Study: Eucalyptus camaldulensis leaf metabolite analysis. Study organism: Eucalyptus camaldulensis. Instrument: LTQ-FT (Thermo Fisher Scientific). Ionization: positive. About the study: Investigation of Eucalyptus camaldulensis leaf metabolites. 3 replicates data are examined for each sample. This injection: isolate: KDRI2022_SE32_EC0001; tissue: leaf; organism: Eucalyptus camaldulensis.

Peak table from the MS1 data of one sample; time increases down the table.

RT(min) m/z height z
27.59 409.183 1.2e4 -
27.62 457.169 4.5e4 -
27.62 452.213 3.8e4 1
27.62 810.402 2.2e4 -
27.62 455.153 1.9e4 -
27.62 247.613 1.8e4 -
27.62 373.180 1.6e4 -
27.62 477.232 1.4e4 -
27.62 463.149 1.3e4 -
27.65 518.759 6.4e4 2
27.65 489.234 6.2e4 1
27.65 389.218 3.2e4 -
27.65 693.220 2.0e4 -
27.65 360.129 1.6e4 -
27.65 472.276 1.2e4 -
27.65 491.337 1.2e4 -
27.68 333.191 6.7e4 1
27.68 525.125 4.4e4 1
27.68 365.085 3.7e4 -
27.68 355.094 2.7e4 -
27.68 850.469 1.1e4 -
27.72 684.317 3.9e4 2
27.72 850.391 3.5e4 2
27.72 506.261 3.5e4 -
27.72 684.335 2.1e4 2
27.72 518.237 2.0e4 -
27.72 374.208 1.8e4 -
27.72 1183.129 1.6e4 -
27.72 762.372 1.6e4 -
27.72 333.183 1.1e4 -
27.75 396.200 3.4e4 -
27.75 687.359 3.4e4 -
27.75 749.329 3.1e4 -
27.75 355.173 2.8e4 -
27.75 676.361 2.4e4 -
27.75 485.201 2.3e4 -
27.75 511.216 2.0e4 -
27.75 350.218 1.9e4 -
27.75 692.336 1.8e4 -
27.75 419.190 1.6e4 -
27.75 842.957 1.5e4 -
27.75 547.107 1.3e4 -
27.75 526.244 1.3e4 -
27.75 729.348 1.0e4 -
27.79 442.193 4.5e4 -
27.79 372.678 3.9e4 -
27.79 397.148 2.1e4 -
27.79 352.165 1.9e4 -
27.79 757.352 1.6e4 -
27.79 458.171 1.3e4 -
27.79 409.111 1.3e4 -
27.79 480.245 1.3e4 -
27.79 605.208 1.0e4 -
27.84 447.148 3.3e4 -
27.84 839.229 3.1e4 1
27.84 856.254 3.0e4 1
27.84 331.137 2.6e4 -
27.84 856.286 2.0e4 -
27.84 861.209 1.9e4 -
27.84 839.305 1.5e4 -
27.84 457.205 1.3e4 -
27.87 387.129 4.0e4 -
27.87 375.165 2.9e4 -
27.87 839.262 1.6e4 1
27.90 483.187 4.6e4 1
27.90 435.184 1.5e4 -
27.90 326.182 1.4e4 -
27.94 449.200 7.6e4 1
27.94 444.245 3.6e4 -
27.94 615.191 2.2e4 -
27.94 236.184 1.9e4 -
27.94 315.072 1.7e4 -
27.94 610.235 1.6e4 -
27.97 439.158 6.3e4 -
27.97 401.254 2.9e4 -
27.97 471.221 1.2e4 -
28.03 811.266 3.0e4 -
28.03 807.313 1.6e4 -
28.03 434.189 1.4e4 -
28.03 497.164 1.4e4 -
28.03 373.108 1.3e4 -
28.03 593.222 1.2e4 -
28.06 395.084 4.8e4 1
28.06 395.101 2.9e4 -
28.06 457.066 1.6e4 -
28.06 390.133 1.4e4 -
28.08 308.001 5.6e4 -
28.08 373.103 4.5e4 -
28.08 390.129 4.2e4 -
28.08 762.248 4.1e4 -
28.08 374.117 3.4e4 -
28.08 783.168 3.2e4 -
28.08 745.220 2.9e4 -
28.08 236.184 2.7e4 -
28.08 767.161 2.3e4 -
28.08 392.087 2.1e4 -
28.08 494.170 2.1e4 -
28.08 311.995 2.1e4 -
28.08 247.060 2.0e4 -
28.08 469.354 2.0e4 -
28.08 604.163 1.8e4 -
28.08 387.202 1.7e4 -
28.08 981.389 1.7e4 -
28.08 467.083 1.3e4 -
28.08 409.184 1.1e4 -
28.12 675.121 2.6e4 -
28.12 810.903 2.1e4 -
28.12 407.145 1.7e4 -
28.15 482.260 1.5e4 -
28.15 357.116 1.2e4 -
28.18 421.150 7.5e4 1
28.18 376.028 3.0e4 -
28.18 249.206 1.4e4 -
28.18 331.136 1.3e4 -
28.18 491.336 1.0e4 -
28.20 441.234 3.5e4 -
28.20 463.215 2.3e4 -
28.20 421.138 1.3e4 -
28.23 385.184 3.1e4 -
28.23 595.237 1.3e4 -
28.25 424.197 4.0e4 1
28.25 411.127 1.1e4 -
28.28 308.002 3.4e4 -
28.28 563.189 2.6e4 -
28.28 361.165 1.4e4 -
28.28 441.174 1.3e4 -
28.28 464.177 1.2e4 -
28.28 310.605 1.1e4 -
28.31 563.222 2.4e4 1
28.31 365.157 2.4e4 -
28.31 558.266 2.0e4 -
28.31 538.250 1.8e4 -
28.31 558.234 1.8e4 1
28.31 527.174 1.5e4 -
28.31 451.030 1.3e4 -
28.33 457.205 2.9e4 -
28.33 505.192 1.4e4 -
28.33 543.206 1.3e4 -
28.36 377.042 2.9e4 -
28.36 431.153 1.5e4 -
28.36 413.178 1.4e4 -
28.38 371.168 2.7e4 1
28.38 452.249 1.5e4 -
28.38 435.223 1.3e4 -
28.41 323.110 6.1e4 1
28.41 326.181 3.7e4 -
28.41 318.155 2.9e4 -
28.41 457.205 2.7e4 -
28.43 331.137 5.1e4 1
28.43 623.232 1.2e4 -
28.43 323.103 1.2e4 -
28.43 331.129 1.0e4 -
28.46 236.184 2.0e4 -
28.46 271.189 1.2e4 -
28.49 309.999 2.7e4 -
28.52 318.156 1.4e4 -
28.54 492.208 3.4e4 -
28.54 497.164 3.3e4 -
28.54 375.165 1.6e4 -
28.57 309.998 3.8e4 -
28.57 271.188 1.9e4 -
28.57 568.146 1.6e4 -
28.57 475.181 1.5e4 -
28.57 448.218 1.5e4 -
28.57 397.147 1.4e4 -
28.60 355.173 3.5e4 -
28.60 360.129 1.5e4 -
28.63 335.111 4.4e4 -
28.63 330.155 2.4e4 -
28.63 375.165 1.6e4 -
28.63 593.245 1.3e4 -
28.63 431.192 1.1e4 -
28.65 357.116 1.4e4 -
28.65 520.334 1.1e4 -
28.68 369.152 4.3e4 1
28.68 485.203 3.6e4 -
28.68 379.039 2.9e4 -
28.68 449.239 2.9e4 -
28.68 507.184 1.8e4 -
28.68 330.155 1.5e4 -
28.68 843.457 1.4e4 -
28.68 502.229 1.3e4 -
28.71 364.197 4.9e4 1
28.71 471.221 3.0e4 -
28.71 311.149 1.1e4 -
28.73 329.160 1.3e4 -
28.73 309.191 1.2e4 -
28.73 701.337 1.2e4 -
28.76 350.218 4.8e4 -
28.76 426.197 2.8e4 -
28.76 432.187 2.0e4 -
28.76 437.142 2.0e4 -
28.76 520.185 1.9e4 -
28.76 271.188 1.8e4 -
28.76 355.164 1.7e4 -
28.76 486.195 1.4e4 1
28.76 331.173 1.4e4 -
28.78 431.153 4.8e4 1
28.78 593.222 1.6e4 -
28.78 588.266 1.3e4 -
28.85 671.189 4.9e4 1
28.85 688.214 3.1e4 1
28.85 426.198 2.4e4 -
28.85 472.276 1.9e4 -
28.85 693.169 1.9e4 -
28.85 419.192 1.8e4 -
28.85 477.231 1.7e4 -
28.85 441.174 1.4e4 -
28.85 717.259 1.3e4 -
28.85 811.922 1.3e4 -
28.85 416.627 1.3e4 -
28.85 610.212 1.3e4 -
28.85 712.304 1.1e4 -
28.88 380.033 6.8e4 -
28.88 376.028 2.8e4 1
28.92 387.127 3.0e4 -
28.92 382.171 2.6e4 -
28.92 559.203 1.5e4 -
28.92 347.134 1.1e4 -
28.95 249.206 1.3e4 -
28.99 455.153 6.8e4 1
28.99 433.171 5.6e4 1
28.99 480.245 4.9e4 -
28.99 445.207 2.1e4 -
28.99 609.272 1.8e4 -
28.99 455.138 1.3e4 -
28.99 307.116 1.2e4 -
28.99 450.183 1.2e4 -
28.99 371.168 1.1e4 -
29.01 485.200 4.9e4 1
29.01 482.261 3.6e4 -
29.01 512.271 2.6e4 -
29.01 463.218 2.2e4 -
29.01 517.227 2.1e4 -
29.01 540.613 1.2e4 -
29.03 309.999 3.4e4 -
29.03 495.244 1.3e4 -
29.03 587.294 1.2e4 -
29.03 302.160 1.2e4 -
29.06 347.159 6.7e4 1
29.06 565.226 3.2e4 -
29.06 414.234 1.1e4 -
29.08 560.271 3.1e4 1
29.08 333.191 1.9e4 -
29.08 355.164 1.8e4 -
29.08 325.186 1.7e4 -
29.08 501.198 1.3e4 -
29.08 359.744 1.0e4 -
29.11 380.033 6.4e4 -
29.11 342.204 3.6e4 -
29.11 581.342 3.5e4 1
29.11 329.157 2.7e4 -
29.11 384.137 2.6e4 -
29.11 350.209 2.2e4 -
29.11 324.202 2.0e4 -
29.11 419.189 1.6e4 -
29.11 518.225 1.2e4 -
29.15 589.347 1.2e4 -
29.18 583.201 6.1e4 1
29.18 383.124 4.3e4 1
29.18 516.208 3.4e4 -
29.18 521.164 3.2e4 -
29.18 409.110 2.3e4 -
29.18 499.182 2.0e4 -
29.18 839.278 1.8e4 1
29.18 333.191 1.7e4 -
29.18 478.175 1.4e4 -
29.20 597.146 6.6e4 1
29.20 578.245 6.2e4 1
29.20 619.128 3.2e4 1
29.20 311.995 1.9e4 -
29.22 364.197 3.1e4 -
29.22 369.153 2.6e4 -
29.25 435.223 2.1e4 -
29.25 452.249 1.9e4 -
29.25 348.172 1.7e4 -
29.25 540.190 1.1e4 -
29.25 525.195 1.1e4 -
29.25 423.126 1.1e4 -
29.25 338.218 1.0e4 -
29.27 404.144 2.6e4 -
29.27 271.188 1.7e4 -
29.27 609.272 1.5e4 -
29.27 755.276 1.1e4 -
29.30 795.234 3.1e4 1
29.30 457.205 2.6e4 -
29.30 471.082 1.3e4 -
29.30 790.278 1.1e4 -
29.32 409.099 2.2e4 -
29.32 811.199 1.4e4 -
29.32 254.068 1.4e4 -
29.32 369.109 1.3e4 -
29.32 507.148 1.1e4 -
29.35 404.161 2.2e4 -
29.35 512.271 1.5e4 -
29.35 409.117 1.4e4 -
29.35 541.226 1.4e4 -
29.35 517.226 1.1e4 -
29.35 515.211 1.1e4 -
29.35 485.203 1.1e4 -
29.37 540.245 2.6e4 1
29.37 545.200 2.3e4 -
29.37 345.189 2.2e4 -
29.40 477.231 1.7e4 1
29.42 497.164 1.4e4 -
29.42 677.136 1.3e4 1
29.42 323.207 1.2e4 -
29.45 271.188 1.9e4 -
29.45 481.135 1.2e4 -
29.47 558.219 7.1e4 1
29.47 507.096 6.2e4 1
29.47 541.192 4.6e4 1
29.47 399.165 4.1e4 1
29.47 571.201 3.2e4 -
29.47 472.276 2.3e4 -
29.47 455.249 2.2e4 -
29.47 343.173 1.2e4 -
29.49 309.998 3.3e4 1
29.49 477.231 3.1e4 -
29.49 688.247 2.8e4 -
29.49 427.194 2.4e4 -
29.49 1013.223 2.2e4 -
29.49 671.189 1.4e4 -
29.49 997.286 1.3e4 -
29.49 249.206 1.3e4 -
29.49 549.197 1.1e4 -
29.52 671.220 6.8e4 1
29.52 491.176 3.9e4 -
29.52 581.185 2.6e4 -
29.54 427.195 3.7e4 -
29.54 693.202 1.5e4 -
29.57 487.216 5.3e4 1
29.57 333.082 2.7e4 -
29.57 315.071 2.0e4 -
29.57 465.234 1.8e4 -
29.57 508.192 1.2e4 -
29.57 422.239 1.1e4 -
29.59 998.375 2.6e4 -
29.59 1003.330 2.2e4 -
29.59 435.223 1.7e4 -
29.59 513.168 1.7e4 -
29.59 457.199 1.6e4 -
29.59 491.160 1.4e4 -
29.59 329.160 1.4e4 -
29.59 457.212 1.2e4 -
29.62 452.250 3.3e4 -
29.62 508.185 2.9e4 1
29.62 457.190 2.4e4 1
29.62 364.197 2.3e4 -
29.62 513.140 2.2e4 1
29.62 369.152 2.0e4 -
29.62 389.145 1.7e4 -
29.65 562.214 4.8e4 1
29.65 567.170 4.7e4 1
29.65 545.187 3.3e4 1
29.65 236.184 2.2e4 -
29.65 522.219 1.8e4 -
29.65 527.174 1.4e4 -
29.65 383.134 1.4e4 -
29.65 511.180 1.4e4 -
29.65 311.149 1.2e4 -
29.70 311.995 1.8e4 -
29.70 591.206 1.3e4 -
29.73 425.142 4.0e4 -
29.73 411.199 2.2e4 -
29.73 411.127 2.0e4 -
29.73 436.218 1.5e4 -
29.76 355.173 5.0e4 -
29.76 497.200 2.7e4 -
29.76 465.174 2.1e4 -
29.76 492.245 1.9e4 -
29.76 507.185 1.5e4 -
29.76 333.191 1.5e4 -
29.76 625.276 1.1e4 -
29.80 350.218 3.6e4 -
29.80 343.175 1.6e4 -
29.80 271.188 1.6e4 -
29.80 443.178 1.2e4 -
29.80 475.218 1.1e4 -
29.86 569.221 2.4e4 -
29.86 547.239 1.7e4 -
29.86 331.173 1.5e4 -
29.88 449.202 1.9e4 -
29.88 432.187 1.2e4 -
29.91 477.231 2.1e4 -
29.94 593.221 5.4e4 1
29.94 588.266 2.5e4 -
29.94 317.157 1.4e4 -
29.97 380.033 7.3e4 -
29.97 561.195 6.5e4 -
29.97 544.167 5.2e4 1
29.97 549.122 5.2e4 -
29.97 455.249 2.0e4 -
29.97 423.127 2.0e4 -
29.97 472.276 1.6e4 -
29.97 418.171 1.5e4 -
29.97 471.221 1.5e4 -
29.97 467.083 1.4e4 -
29.97 249.206 1.3e4 -
29.97 610.275 1.2e4 -
